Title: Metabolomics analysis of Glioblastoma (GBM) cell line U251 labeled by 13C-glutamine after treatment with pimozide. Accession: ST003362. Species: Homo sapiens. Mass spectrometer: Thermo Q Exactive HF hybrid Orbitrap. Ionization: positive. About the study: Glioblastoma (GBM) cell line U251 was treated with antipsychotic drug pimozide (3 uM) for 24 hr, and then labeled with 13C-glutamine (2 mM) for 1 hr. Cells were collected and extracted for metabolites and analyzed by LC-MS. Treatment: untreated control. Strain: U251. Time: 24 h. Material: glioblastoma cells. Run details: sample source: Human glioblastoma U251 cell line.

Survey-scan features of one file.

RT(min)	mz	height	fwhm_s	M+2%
6.05	69.070	1.2e6	3	-
6.07	219.097	1.8e6	5	-
6.07	137.071	8.8e6	12	-
6.10	139.050	1.5e6	3	-
6.10	104.107	1.6e7	39	-
6.11	167.092	9.1e6	4	1
6.14	134.027	4.9e6	4	-
6.15	223.107	3.1e6	4	-
6.17	322.054	2.0e6	2	8
6.17	306.080	1.4e6	2	-
6.17	150.058	7.3e7	3	5
6.17	133.031	1.7e7	3	4
6.17	104.053	3.4e6	3	5
6.18	284.098	3.8e6	4	1
6.24	148.042	2.5e6	5	-
6.24	166.053	2.0e6	3	5
6.28	320.188	4.0e8	2	32
6.28	161.596	6.0e7	3	-
6.28	221.092	4.5e6	3	-
6.28	203.081	1.7e6	3	-
6.28	247.099	1.5e6	2	32
6.28	160.598	1.9e8	3	-
6.28	356.164	1.8e6	2	70
6.29	307.082	5.8e6	5	-
6.31	309.591	3.3e6	5	-
6.31	613.156	2.4e6	10	12
6.31	169.043	1.4e6	2	-
6.31	618.173	1.3e6	9	-
6.31	170.092	2.2e6	2	-
6.34	170.081	6.1e7	2	1
6.34	152.070	4.5e6	3	-
6.34	130.086	3.7e6	3	-
6.34	162.112	1.0e8	2	1
6.34	167.048	2.1e6	3	-
6.36	131.081	1.4e6	3	-
6.36	184.073	1.3e6	5	-
6.37	118.086	1.2e8	2	-
6.37	72.081	2.7e7	2	-
6.40	157.097	3.9e6	3	-
6.41	282.119	2.2e6	2	-
6.42	120.084	4.0e6	3	-
6.43	116.070	4.0e8	3	-
6.43	121.087	1.3e8	3	-
6.43	70.065	1.7e7	3	-
6.43	74.078	4.9e6	3	-
6.43	119.080	6.9e6	3	-
6.43	231.133	4.7e6	3	-
6.43	236.150	3.0e6	3	-
6.43	117.068	1.3e6	3	-
6.45	114.091	1.4e6	2	-
6.45	131.118	4.6e6	2	6
6.46	126.066	1.5e6	2	-
6.47	292.157	1.6e6	2	35
6.47	88.075	1.5e6	2	-
6.48	74.071	1.4e6	2	-
6.49	114.066	8.2e6	2	-
6.49	69.045	1.3e6	2	-
6.51	146.092	1.5e6	3	-
6.52	117.113	4.3e6	2	-
6.52	153.090	2.5e6	2	34
6.52	60.064	1.6e6	6	-
6.54	711.066	3.0e6	9	-
6.56	164.091	1.8e6	2	-
6.56	150.112	2.0e6	2	-
6.57	180.105	1.7e6	1	-
6.57	713.063	3.6e6	9	-
6.57	715.060	2.9e6	9	-
6.57	717.057	1.6e6	9	-
6.57	709.069	1.6e6	9	-
6.58	309.137	1.7e7	1	4
6.58	188.074	4.2e6	1	5
6.60	265.111	3.5e7	2	4
6.60	122.071	9.7e6	2	-
6.60	112.895	5.4e7	2	-
6.60	114.893	2.6e7	2	-
6.60	165.054	3.3e6	4	-
6.60	186.828	2.9e6	2	-
6.60	188.825	2.6e6	2	-
6.60	262.757	2.2e6	2	-
6.60	122.924	1.8e6	2	-
6.60	260.760	1.8e6	2	-
6.60	336.690	1.6e6	2	-
6.60	182.081	2.0e7	4	-
6.60	136.075	3.1e6	4	-
6.60	116.891	3.1e6	2	-
6.60	144.047	3.1e6	2	4
6.60	756.917	2.4e6	2	57
6.60	775.850	1.7e6	2	87
6.60	773.853	1.4e6	2	-
6.61	754.920	2.7e6	2	-
6.61	752.923	2.1e6	2	-
6.61	733.993	3.1e6	3	77
6.62	731.996	2.5e6	3	-
6.62	96.922	2.1e6	3	-
6.62	737.987	1.5e6	3	-
6.62	729.999	1.3e6	3	-
6.62	60.056	4.8e7	2	-
6.63	717.057	2.6e6	2	-
6.64	713.063	5.8e6	2	-
6.64	711.066	4.9e6	2	-
6.64	715.060	4.6e6	2	-
6.64	709.069	2.5e6	2	-
6.64	80.948	1.9e6	3	-
6.65	198.097	1.5e6	1	-
6.66	162.112	5.1e6	2	-
6.66	193.119	2.6e7	2	1
6.66	218.138	6.4e6	6	2
6.66	116.070	1.9e6	2	-
6.67	60.044	3.0e6	2	-
6.67	320.188	1.8e6	11	37
6.67	160.598	1.3e6	9	-
6.67	122.027	3.6e6	3	5
6.68	117.066	1.2e7	2	-
6.68	244.092	1.2e6	3	-
6.77	60.044	3.3e6	10	-
6.78	228.099	3.8e6	6	1
6.79	141.065	1.9e6	3	-
6.80	146.092	1.5e6	3	-
6.81	118.086	3.8e6	5	-
6.84	265.111	3.0e7	1	4
6.84	247.165	1.3e6	1	-
6.84	122.924	1.9e7	1	15
6.84	136.940	9.4e6	1	14
6.84	122.071	3.9e6	1	-
6.84	288.888	2.9e6	1	22
6.84	274.873	2.2e6	1	-
6.84	144.047	1.4e6	1	-
6.84	272.914	1.1e7	1	15
6.84	204.927	7.3e6	1	13
6.84	106.950	7.2e6	1	-
6.84	258.899	7.2e6	1	13
6.84	120.966	5.5e6	1	-
6.84	286.930	5.2e6	1	14
6.84	354.917	4.7e6	1	14
6.84	340.901	4.1e6	1	14
6.84	218.943	3.9e6	1	14
6.84	190.911	3.6e6	1	-
6.84	504.908	2.4e6	1	15
6.84	408.889	2.3e6	1	17
6.84	368.932	2.2e6	1	15
6.84	438.878	1.4e6	1	-
6.84	370.890	1.4e6	1	-
6.84	356.875	1.3e6	1	-
6.84	326.886	1.3e6	1	-
6.84	242.925	1.7e7	1	7
6.84	188.953	1.1e7	1	7
6.84	202.969	7.5e6	1	7
6.84	174.938	3.9e6	1	-
6.84	422.904	3.7e6	1	17
6.84	436.920	2.7e6	1	16
6.84	490.892	2.2e6	1	17
6.84	518.924	1.4e6	1	-
6.85	256.940	2.9e7	1	7
6.85	270.956	1.5e7	1	7
6.85	338.943	9.5e6	1	10
6.85	324.927	6.8e6	1	8
6.85	406.930	6.7e6	1	10
6.85	420.946	5.4e6	1	8
6.85	352.958	5.3e6	1	7
6.85	488.933	4.1e6	1	9
6.85	392.915	3.9e6	1	8
6.85	474.918	3.4e6	1	8
6.85	284.971	2.6e6	1	9
6.85	502.949	2.3e6	1	11
6.85	434.961	2.2e6	1	11
6.85	556.920	2.2e6	1	11
6.85	460.902	1.6e6	1	-
6.85	310.912	1.6e6	1	-
6.85	542.906	1.5e6	1	-
6.85	572.894	1.4e6	1	13
6.85	554.961	2.2e6	1	-
6.85	570.936	1.7e6	1	8
6.85	608.934	1.5e6	1	-
6.85	622.948	1.4e6	1	-
6.85	500.991	1.3e6	1	-
6.85	568.978	1.2e6	1	-
6.85	60.056	1.2e8	2	-
6.85	61.053	2.2e6	1	-
6.86	61.059	2.2e6	1	-
6.86	146.165	7.2e6	7	-
6.86	191.125	1.6e6	2	-
6.88	132.076	7.6e7	2	-
6.88	170.032	2.2e6	3	8
6.88	154.058	8.5e6	3	-
6.88	136.048	4.2e6	3	-
6.89	203.223	8.6e6	9	-
6.89	176.040	3.3e6	3	-
6.90	169.985	4.7e6	3	-
6.90	126.022	4.3e6	3	5
6.90	148.003	2.4e6	3	-
6.91	90.055	3.2e6	3	-
6.91	284.009	2.0e6	3	-
6.91	269.992	1.3e6	2	-
6.91	134.018	7.1e6	3	-
6.92	232.016	1.5e6	3	-
6.93	164.029	1.9e7	3	-
6.93	120.065	7.3e6	3	-
6.93	246.032	2.4e6	3	-
6.93	314.019	4.0e6	3	-
6.93	300.003	2.7e6	3	-
6.93	328.034	1.4e6	3	-
6.93	382.006	1.2e6	3	-
6.94	280.091	5.2e7	4	2
6.94	362.094	7.0e6	4	-
6.95	258.109	2.8e7	3	2
6.95	296.065	4.4e6	4	-
6.95	416.066	1.5e6	4	-
6.96	348.078	1.1e7	4	-
6.96	104.107	8.7e6	3	-
6.96	430.081	1.9e6	4	-
6.96	622.948	2.4e6	9	-
6.96	64.016	1.9e6	5	-
6.96	104.070	1.6e6	3	-
6.96	105.995	1.6e6	13	-
6.97	690.934	1.4e6	9	-
6.98	444.928	2.4e6	11	-
6.98	240.967	6.8e7	12	-
6.98	104.992	6.8e7	13	-
6.98	90.976	6.1e7	13	-
6.98	254.982	4.4e7	11	-
6.98	172.979	3.7e7	13	-
6.98	226.951	3.2e7	12	1
6.98	186.995	3.0e7	12	-
6.98	322.969	1.6e7	11	2
6.98	158.964	1.3e7	12	-
6.98	404.972	1.2e7	11	3
6.98	336.985	1.1e7	11	-
6.98	390.957	1.1e7	11	-
6.98	268.998	9.1e6	10	-
6.98	308.954	8.5e6	12	-
6.98	472.959	8.3e6	11	-
6.98	486.975	6.5e6	10	-
6.98	418.988	6.2e6	10	-
6.98	376.941	5.7e6	11	-
6.98	554.962	4.0e6	10	3
6.98	540.948	3.8e6	10	-
6.98	351.000	3.0e6	10	-
6.98	526.932	2.6e6	10	-
6.98	500.991	2.5e6	10	-
6.98	608.935	2.2e6	9	-
6.98	568.978	2.1e6	10	-
6.98	64.016	1.9e6	9	-
6.98	636.964	1.9e6	9	-
6.98	433.003	1.3e6	10	-
6.99	458.944	6.1e6	11	3
6.99	129.066	4.4e6	3	-
6.99	294.938	1.5e6	12	-
7.00	88.058	1.4e6	1	-
7.01	346.046	8.1e6	3	-
7.01	278.059	7.7e6	3	-
7.01	360.062	2.8e6	3	-
7.01	195.054	1.3e6	3	-
7.01	196.057	3.9e7	3	-
7.01	174.075	3.1e7	3	1
7.01	152.093	2.2e7	3	-
7.01	135.066	1.3e7	3	-
7.01	264.044	5.6e6	3	-
7.01	332.031	5.3e6	3	-
7.01	414.034	3.3e6	3	-
7.01	156.064	2.7e6	3	-
7.01	191.040	1.7e6	3	-
7.01	212.031	1.6e6	3	-
7.01	510.053	1.5e6	3	-
7.01	369.124	1.2e6	2	-
7.01	428.050	3.3e6	3	-
7.01	496.037	2.3e6	3	-
7.01	157.048	1.9e6	3	-
7.01	564.024	1.7e6	3	-
7.01	482.022	1.6e6	3	-
7.01	578.040	1.5e6	3	-
7.01	169.058	1.3e6	3	-
7.13	255.976	1.9e6	3	-
7.14	120.003	1.1e7	3	-
7.14	374.036	4.4e6	3	-
7.14	269.993	3.8e6	3	-
7.14	284.009	1.7e6	3	-
7.14	456.039	1.3e6	2	6
7.14	442.023	1.3e6	3	-
7.14	76.039	3.6e6	3	-
7.14	313.107	2.3e6	3	-
7.15	308.090	8.0e6	3	4
7.15	330.072	7.2e6	2	-
7.15	352.054	4.5e6	3	5
7.15	335.089	2.0e6	3	6
7.15	90.055	1.8e6	3	-
7.15	379.052	1.2e6	3	-
7.15	357.071	1.3e6	3	6
7.18	225.034	3.4e6	3	1
7.18	203.052	6.4e6	3	1
7.18	271.039	2.6e6	3	1
7.18	285.055	2.2e6	3	2
7.25	150.013	7.6e6	3	-
7.25	106.050	5.8e6	3	-
7.26	301.025	1.9e6	4	-
7.26	296.008	1.3e6	4	-
7.26	219.023	7.3e6	3	-
7.26	214.006	5.4e6	4	-
7.26	154.058	1.3e6	3	-
7.27	197.041	1.8e7	3	-
7.27	192.024	1.4e7	3	3
7.27	195.034	2.1e6	3	-
7.27	366.075	1.8e6	2	4
7.27	371.091	1.3e6	2	-
7.27	153.077	5.3e7	3	1
7.27	148.060	3.6e7	3	3
7.27	135.066	9.3e6	3	-
7.27	130.050	6.5e6	3	-
7.27	88.058	3.8e6	3	-
7.27	175.059	3.2e6	3	-
7.27	152.074	1.8e6	3	-
7.27	106.068	1.7e6	3	-
7.27	388.057	1.3e6	2	-
7.27	281.993	1.3e6	4	-
7.27	213.015	1.3e6	3	-
7.27	151.070	5.8e6	3	-
7.27	170.042	2.2e6	3	-
7.28	287.010	1.9e6	4	-
7.35	664.114	1.4e6	3	6
7.36	123.055	1.3e6	18	-
7.39	344.058	2.2e6	3	3
7.40	322.076	3.6e6	3	3
7.42	206.055	1.4e7	4	1
7.42	228.037	2.0e6	4	-
7.42	222.029	2.0e6	4	-
7.43	184.073	5.3e7	4	1
7.43	178.008	2.4e6	3	-
7.44	138.058	4.1e6	3	-
7.44	182.022	1.4e6	3	-
7.44	134.044	6.9e6	3	-
7.49	203.150	1.6e6	5	-
7.52	132.076	4.5e6	18	-
7.54	216.014	5.6e6	3	1
7.54	234.025	5.2e6	3	-
7.54	237.996	2.6e6	3	-
7.54	212.043	3.8e7	3	-
7.63	242.641	1.3e6	5	-
7.67	608.088	4.1e6	3	7
7.67	630.068	1.6e6	3	7
7.72	277.139	2.7e6	3	2
7.76	142.948	4.3e6	5	-
7.79	428.035	1.7e6	6	-
7.81	399.143	3.6e6	2	4
7.86	189.159	1.9e6	5	-
7.87	223.074	2.2e6	3	-
7.92	146.165	1.5e6	134	-
7.93	246.181	1.2e6	4	-
7.93	122.081	1.5e8	5	1
7.93	104.070	5.6e6	5	-
7.93	144.063	2.0e7	6	1
8.01	613.156	3.3e6	4	14
8.01	307.082	6.4e6	3	-
8.01	309.591	3.8e6	4	-
8.02	618.173	1.9e6	4	-
8.03	259.021	1.9e6	6	2
8.44	341.002	1.2e6	5	3
8.55	147.112	2.8e7	3	-
8.55	130.086	1.1e7	3	-
8.55	169.094	1.7e6	3	-
8.64	178.058	3.3e6	4	-
8.64	156.076	4.4e7	4	-
8.64	110.071	6.1e6	4	-
8.68	175.119	7.1e7	4	-
9.16	222.112	1.3e6	2	-
9.16	224.128	7.7e6	1	1
9.16	123.080	1.3e7	1	-
9.16	102.127	2.7e6	4	-
9.16	88.112	2.0e6	1	-
9.16	158.154	2.0e6	1	-
9.16	202.180	1.6e6	1	-
9.16	268.103	4.4e6	1	1
9.17	327.595	1.5e6	2	-
9.20	173.078	2.3e6	3	-
9.20	151.096	1.8e6	3	-
9.31	188.175	3.4e6	5	-
9.31	140.002	1.3e6	41	-
9.31	88.112	1.8e6	4	-
9.32	98.975	2.8e6	71	-
9.32	130.159	3.4e8	9	-
9.32	508.002	1.6e6	54	-
9.34	194.117	8.8e6	13	-
9.39	88.112	1.3e6	4	-
9.40	166.086	8.5e7	3	1
9.40	120.080	3.3e7	4	-
9.41	121.084	2.9e6	4	-
9.41	103.054	2.8e6	4	-
9.47	156.138	2.4e6	24	-
9.57	139.098	1.9e6	12	-
9.58	173.078	2.1e6	13	-
9.59	151.096	1.9e6	21	-
9.64	271.074	1.6e6	6	-
9.70	234.181	2.4e6	4	-
9.78	157.974	1.4e6	9	-
9.78	199.001	1.4e6	9	-
9.83	263.096	1.5e6	4	4
9.98	203.223	1.2e7	39	-
10.02	122.081	3.5e6	94	-
10.02	138.091	1.3e6	183	-
10.07	124.024	4.0e6	44	-
10.07	143.019	1.3e6	29	-
10.08	220.117	9.8e7	3	1
